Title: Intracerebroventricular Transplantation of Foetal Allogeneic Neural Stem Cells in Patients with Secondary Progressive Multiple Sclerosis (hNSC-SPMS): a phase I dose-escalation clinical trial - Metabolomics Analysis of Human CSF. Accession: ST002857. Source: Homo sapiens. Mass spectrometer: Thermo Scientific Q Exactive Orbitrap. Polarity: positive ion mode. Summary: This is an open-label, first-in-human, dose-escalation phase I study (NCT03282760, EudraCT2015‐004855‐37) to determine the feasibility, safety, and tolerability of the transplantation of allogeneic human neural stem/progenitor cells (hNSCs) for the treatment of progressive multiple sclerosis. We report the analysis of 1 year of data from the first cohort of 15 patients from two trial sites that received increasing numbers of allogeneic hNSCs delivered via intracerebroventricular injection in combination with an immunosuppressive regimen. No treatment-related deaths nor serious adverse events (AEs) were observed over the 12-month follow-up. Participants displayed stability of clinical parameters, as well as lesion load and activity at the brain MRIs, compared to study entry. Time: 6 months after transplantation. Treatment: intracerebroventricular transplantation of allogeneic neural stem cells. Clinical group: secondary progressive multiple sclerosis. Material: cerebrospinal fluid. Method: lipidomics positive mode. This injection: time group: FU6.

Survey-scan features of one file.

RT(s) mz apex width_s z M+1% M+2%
10 329.007 2.7e5 6 - - -
11 390.709 2.9e5 7 - - -
11 330.753 2.1e5 7 - - -
13 320.858 2.8e5 11 - - -
13 436.775 2.5e5 9 - - -
13 438.772 2.0e5 7 - - -
13 240.852 1.8e5 7 - - -
13 528.788 1.7e5 10 - - -
14 470.689 2.2e5 7 - - -
14 344.984 2.1e5 6 - - -
14 584.750 2.1e5 11 - - -
14 442.791 2.0e5 10 - - -
14 410.733 1.9e5 7 - - -
14 217.006 1.6e5 12 - - -
15 472.686 2.4e5 7 - - -
15 588.828 1.4e5 7 - - -
15 217.104 1.3e5 9 - - -
16 496.929 2.8e5 10 - - -
16 472.885 2.8e5 7 - - -
16 149.018 2.7e5 15 - - -
16 274.792 2.6e5 7 - - -
16 504.629 2.5e5 7 - - -
16 332.923 2.5e5 9 - - -
16 414.926 2.4e5 7 - - -
16 564.584 2.3e5 7 - - -
16 646.785 2.1e5 7 - - -
16 252.917 2.1e5 9 - - -
16 214.836 1.9e5 7 - - -
16 212.839 1.8e5 7 - - -
16 412.756 1.7e5 7 - - -
16 164.029 1.7e5 10 - - -
18 866.753 2.9e5 7 - - -
18 680.700 2.8e5 7 - - -
18 564.783 2.8e5 7 - - -
18 804.800 2.8e5 10 - - -
18 474.882 2.6e5 7 - - -
18 434.803 2.5e5 7 - - -
18 780.755 2.5e5 7 - - -
18 832.838 2.2e5 10 - - -
18 922.715 2.2e5 6 - - -
